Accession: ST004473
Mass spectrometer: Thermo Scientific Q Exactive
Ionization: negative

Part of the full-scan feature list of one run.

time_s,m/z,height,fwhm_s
402,483.986,4.7e4,14
403,607.660,1.2e5,24
405,187.039,7.2e4,50
405,644.328,6.2e4,14
405,593.501,5.6e4,31
405,251.115,5.2e4,9
405,467.982,4.9e4,26
407,447.985,6.5e4,63
407,835.511,5.2e4,20
409,106.041,3.2e5,9
409,930.761,5.3e4,14
410,837.508,1.3e5,23
410,623.332,7.4e4,50
410,590.657,6.5e4,13
410,627.991,5.3e4,13
412,604.332,1.0e5,46
412,430.317,9.7e4,31
412,982.011,6.9e4,13
413,642.995,1.4e5,14
413,265.075,8.9e4,14
413,891.009,8.8e4,41
413,589.992,8.4e4,17
415,836.509,1.3e5,34
415,243.028,6.8e4,9
416,241.031,1.7e5,19
416,443.325,1.2e5,11
416,981.345,8.7e4,24
416,768.668,8.6e4,49
416,149.024,7.5e4,46
417,835.011,1.7e5,18
417,604.998,1.6e5,13
417,408.655,1.5e5,26
417,639.668,1.4e5,14
417,128.082,1.4e5,26
417,606.995,1.3e5,23
417,678.332,1.3e5,17
417,70.965,1.1e5,16
417,127.990,1.1e5,10
417,943.346,1.1e5,46
417,72.963,1.0e5,18
417,424.991,9.8e4,13
417,540.498,9.3e4,21
417,945.511,9.0e4,23
417,639.002,8.6e4,30
417,116.980,8.6e4,7
417,733.995,5.6e4,17
419,693.337,4.3e5,34
419,444.656,3.9e5,20
419,434.491,3.8e5,17
419,838.673,3.7e5,18
419,426.989,3.2e5,44
419,427.654,3.1e5,46
419,480.658,3.0e5,23
419,697.331,2.9e5,30
419,276.480,2.9e5,24
419,692.672,2.9e5,16
419,514.994,2.9e5,18
419,542.494,2.7e5,16
419,443.991,2.7e5,13
419,543.493,2.6e5,21
419,784.339,2.6e5,24
419,487.494,2.5e5,43
419,326.488,2.2e5,47
419,570.993,2.2e5,27
419,766.005,2.1e5,40
419,641.665,2.1e5,16
419,677.001,2.0e5,24
419,413.981,1.9e5,18
419,640.999,1.9e5,24
419,458.996,1.8e5,53
419,659.999,1.8e5,14
419,493.486,1.8e5,46
419,787.001,1.6e5,21
419,834.012,1.5e5,11
419,462.324,1.5e5,46
419,944.677,1.5e5,11
419,800.009,1.5e5,16
419,872.010,1.4e5,27
419,587.330,1.4e5,10
419,919.508,1.3e5,13
419,643.661,1.3e5,20
419,927.675,1.3e5,30
419,800.675,1.2e5,37
419,483.320,1.2e5,36
419,589.327,1.2e5,41
419,874.674,1.2e5,26
419,386.481,1.2e5,23
419,781.676,1.1e5,37
419,461.659,1.1e5,34
419,819.674,1.1e5,30
419,980.679,1.1e5,10
419,447.985,1.0e5,8
419,147.066,1.0e5,61
419,661.329,1.0e5,23
419,704.500,9.7e4,14
419,944.511,8.8e4,31
419,732.665,8.3e4,33
419,870.679,8.3e4,21
419,278.477,7.9e4,41
419,622.666,7.8e4,10
